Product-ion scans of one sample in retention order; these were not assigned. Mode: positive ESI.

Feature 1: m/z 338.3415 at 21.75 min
338.3414 100%; 321.3152 16%; 175.4613 4%; 107.3329 5%; 88.2362 4%; 72.3963 22%; 71.2944 4%; 63.1112 4%; 61.6939 4%; 59.3841 4%; 59.2397 4%.

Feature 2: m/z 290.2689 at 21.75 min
290.2679 15%; 167.1774 7%; 75.9329 6%; 70.9955 100%; 70.9922 16%.

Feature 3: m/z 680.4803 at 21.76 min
663.4545 100%; 663.3455 4%.

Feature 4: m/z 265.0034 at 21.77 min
265.0037 100%; 256.0025 64%; 241.9881 20%; 89.9609 5%; 72.0892 5%.

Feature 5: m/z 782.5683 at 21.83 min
782.5745 100%; 723.5513 9%; 434.4264 8%; 422.9604 9%; 319.0659 8%; 300.1858 8%; 202.1796 7%; 64.0475 7%; 61.0681 6%.

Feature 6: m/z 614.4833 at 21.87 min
614.4841 100%; 558.2161 4%; 415.2577 12%; 282.0755 4%; 254.1228 4%; 130.1218 4%; 71.9850 19%; 65.9439 4%.

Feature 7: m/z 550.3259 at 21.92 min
550.3254 100%; 533.4840 3%; 533.1927 5%; 477.4212 65%; 476.4181 19%; 421.3559 12%; 420.3569 6%; 369.1225 3%; 295.1033 5%; 239.0961 2%; 71.1003 7%; 71.0960 9%.

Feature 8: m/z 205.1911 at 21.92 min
205.1919 20%; 168.8070 5%; 149.0236 60%; 87.0448 100%; 57.0708 10%.

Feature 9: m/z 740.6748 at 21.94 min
740.6786 100%; 702.1923 7%; 523.4666 10%; 495.4420 14%; 481.4249 13%; 468.4860 8%; 89.8602 5%.

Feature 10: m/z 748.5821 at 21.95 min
748.5887 100%; 723.5511 7%; 607.5670 93%; 579.3823 7%; 408.8560 7%; 327.0704 5%; 198.9871 6%; 115.0026 5%; 86.8934 4%; 82.9497 5%; 80.0955 4%.

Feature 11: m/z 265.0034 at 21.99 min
265.0037 100%; 256.0030 69%; 241.9873 11%; 237.9907 7%; 231.2867 7%; 230.0616 7%; 207.9173 5%; 193.8756 5%; 165.9810 6%; 128.8543 6%; 60.0296 5%.

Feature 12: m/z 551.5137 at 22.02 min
506.3619 71%; 495.2664 26%; 488.3517 68%; 478.4237 100%; 477.4205 29%; 408.3826 22%; 180.9928 13%; 153.9201 12%.

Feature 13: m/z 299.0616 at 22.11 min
299.0622 100%; 281.0493 10%; 237.0390 4%; 162.8298 3%; 70.9995 32%; 70.9952 15%.

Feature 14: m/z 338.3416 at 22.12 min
338.3424 100%; 321.3156 21%; 257.0106 5%; 244.8271 5%; 78.0841 4%; 69.0873 5%.

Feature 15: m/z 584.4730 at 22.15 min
584.4808 100%; 426.1243 7%; 371.2288 11%; 331.6781 6%; 315.7120 6%; 216.0314 6%; 70.9933 82%.

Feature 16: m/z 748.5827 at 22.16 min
748.5857 100%; 723.5258 14%; 715.2916 8%; 633.5705 8%; 607.5635 93%; 577.4850 7%; 390.6679 8%; 356.8721 6%; 188.0918 7%; 162.2068 6%; 78.9050 6%.

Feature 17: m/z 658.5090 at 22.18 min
658.5123 100%; 245.1899 6%; 227.8539 6%; 157.1351 6%; 72.0139 17%; 60.0390 5%; 55.9860 5%.

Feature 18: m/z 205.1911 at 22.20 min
205.1927 29%; 149.0235 54%; 117.0775 4%; 87.0448 100%; 85.1067 4%.

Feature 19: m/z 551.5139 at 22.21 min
506.3594 100%; 495.2697 33%; 488.3502 95%; 478.4258 95%; 477.4237 21%; 422.3665 17%; 421.3499 18%; 176.9761 13%; 103.9218 15%.

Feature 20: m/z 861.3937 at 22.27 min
861.3959 100%; 825.4177 69%; 745.4784 9%; 723.5495 9%; 529.4492 8%.

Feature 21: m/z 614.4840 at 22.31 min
614.4858 100%; 506.8841 5%; 415.2539 16%; 268.0627 4%; 256.0911 4%; 78.0004 4%.

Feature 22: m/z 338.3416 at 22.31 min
338.3420 100%; 321.3161 12%; 228.2463 6%; 144.9005 5%; 128.0310 5%; 111.1170 6%; 81.0216 6%; 59.0661 4%; 50.9775 5%.

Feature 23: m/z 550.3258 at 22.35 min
550.3245 100%; 533.4847 7%; 533.1957 3%; 477.4217 71%; 476.4205 17%; 421.3607 18%; 420.3550 11%; 369.1238 3%; 238.2914 2%; 71.0691 3%; 71.0647 16%.

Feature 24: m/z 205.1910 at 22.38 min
205.1922 39%; 167.0889 6%; 149.0233 63%; 87.0447 100%; 67.0341 6%; 57.0708 8%.

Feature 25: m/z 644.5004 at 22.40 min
644.4962 41%; 626.4902 100%; 546.5248 39%; 528.5132 4%.

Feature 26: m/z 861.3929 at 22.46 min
861.3942 100%; 825.4156 62%; 745.4724 12%; 613.8932 9%; 573.1219 9%; 467.8828 7%; 445.3375 7%; 395.3229 6%; 384.1269 7%; 374.2665 7%; 131.9910 6%; 71.1032 15%.

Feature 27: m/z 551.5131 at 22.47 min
506.3616 59%; 495.2646 24%; 488.3491 75%; 478.4238 100%; 418.0758 14%; 408.3826 15%; 403.0507 15%; 271.0594 15%; 261.8539 15%; 239.0958 17%; 186.0592 13%; 83.8668 12%.

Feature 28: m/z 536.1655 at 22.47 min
536.1658 100%; 519.1393 33%; 503.1071 14%; 299.0616 12%; 281.0521 4%; 199.9870 1%; 172.0892 1%.

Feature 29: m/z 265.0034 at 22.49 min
265.0034 100%; 256.0037 50%; 241.9877 9%; 84.0106 4%.

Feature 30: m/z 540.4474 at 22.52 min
540.4489 100%; 538.8931 4%; 523.4116 6%; 484.2681 5%; 441.8289 4%; 327.2021 16%; 266.7986 4%; 167.0667 4%; 136.0316 4%; 71.0071 34%; 71.0026 22%.

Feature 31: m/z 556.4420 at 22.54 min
556.4416 100%; 472.9353 4%; 371.2267 16%; 291.0343 4%; 183.7966 4%; 70.9902 48%.

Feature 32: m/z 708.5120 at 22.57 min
708.5124 100%; 663.4533 34%; 607.3995 2%; 559.2504 1%; 521.6191 1%; 203.2419 1%; 138.1327 1%; 111.9050 1%.

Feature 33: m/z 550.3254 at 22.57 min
550.3247 100%; 533.4836 3%; 533.1936 3%; 477.4220 84%; 476.4156 17%; 421.3576 14%; 420.3575 9%; 369.1224 3%; 295.1041 3%; 239.0940 3%.

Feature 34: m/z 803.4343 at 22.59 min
803.4367 20%; 767.4570 100%; 603.5386 3%.

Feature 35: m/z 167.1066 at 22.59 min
149.0247 5%; 118.9406 4%; 82.9899 100%; 71.0988 4%; 71.0038 18%; 70.9994 39%.

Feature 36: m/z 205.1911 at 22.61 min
205.1918 27%; 149.0234 66%; 101.0607 6%; 87.0448 100%; 57.0709 7%.

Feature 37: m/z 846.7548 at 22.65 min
846.7490 100%; 785.5765 4%; 723.5367 6%; 603.5271 5%; 575.4992 32%; 547.4750 14%; 212.7768 4%; 206.1236 3%; 186.1583 3%; 184.0741 18%; 116.9021 3%; 63.8968 3%.

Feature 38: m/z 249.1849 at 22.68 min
210.7977 6%; 99.8776 5%; 73.8968 5%; 70.9949 100%; 70.9914 13%; 53.0222 6%.

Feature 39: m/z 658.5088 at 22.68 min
658.5087 100%; 512.6863 8%; 459.2799 28%; 438.3984 11%; 345.3929 8%; 301.2915 10%; 170.1579 7%; 164.0390 7%; 71.0591 62%; 71.0547 25%; 58.0666 6%; 57.0822 6%.

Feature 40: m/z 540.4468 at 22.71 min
540.4472 100%; 527.9407 4%; 412.0721 4%; 411.2282 4%; 358.1861 3%; 327.2027 20%; 310.3417 4%; 307.1052 3%; 202.8347 4%; 71.0002 51%.

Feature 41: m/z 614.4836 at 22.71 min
614.4838 100%; 415.2547 8%; 375.3592 4%; 332.6703 4%; 214.2665 4%; 140.0053 4%; 101.9885 4%; 91.9944 4%; 70.9904 61%.

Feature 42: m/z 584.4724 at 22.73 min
584.4785 100%; 515.5726 6%; 371.2270 20%; 184.0128 4%; 179.9438 5%; 111.9186 4%; 75.0685 5%; 70.9888 66%.

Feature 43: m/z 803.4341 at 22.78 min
803.4455 20%; 767.4583 100%; 723.3258 4%; 640.8660 3%; 365.7365 4%; 72.0717 15%.

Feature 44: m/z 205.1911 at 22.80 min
205.1922 26%; 179.9157 6%; 149.0232 50%; 102.0586 5%; 87.0447 100%; 58.9615 4%; 57.0708 9%.

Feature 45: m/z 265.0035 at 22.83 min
265.0045 100%; 259.3260 6%; 256.0034 77%; 241.9885 24%; 151.0425 5%; 107.9415 5%; 78.8731 5%; 72.9470 11%; 51.0620 5%.

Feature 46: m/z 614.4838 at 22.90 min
614.4854 100%; 415.2551 5%; 383.8574 4%; 365.6591 4%; 125.0117 3%; 71.0879 36%; 71.0838 7%.

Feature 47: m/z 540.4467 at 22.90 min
540.4484 100%; 482.3973 4%; 327.2030 23%; 67.0961 3%.

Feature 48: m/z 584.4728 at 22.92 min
584.4802 100%; 488.0064 7%; 393.2762 7%; 371.2303 11%; 321.1045 5%; 208.8247 5%; 154.8357 4%; 147.1217 4%; 71.0562 35%; 71.0518 30%; 65.0932 4%.

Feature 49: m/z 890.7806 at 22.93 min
890.7819 72%; 873.7542 100%; 855.7337 4%; 617.5126 38%; 589.4849 41%; 579.5335 20%; 277.2170 7%.

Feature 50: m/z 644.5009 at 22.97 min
644.4980 54%; 626.4901 100%; 615.7656 4%; 546.5255 28%; 528.5106 5%; 459.2793 4%; 414.0662 4%; 319.1360 3%; 159.8480 3%.

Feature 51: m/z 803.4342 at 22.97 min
803.4299 19%; 767.4576 100%.

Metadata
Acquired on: Q Exactive
Study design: LC-MS/MS data from mouse whole brain lipid extracts and lipid standard mixes were acquired to support FDR-controlled metabolite annotation for imaging mass spectrometry. The runs differ mainly in collision energy and sample type (brain extract vs standard mix).
Run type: standard
Material: lipid standard mix
Project: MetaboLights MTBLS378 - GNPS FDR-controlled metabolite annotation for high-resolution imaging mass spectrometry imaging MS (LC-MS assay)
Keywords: GNPS Metabolomics MetaboLights
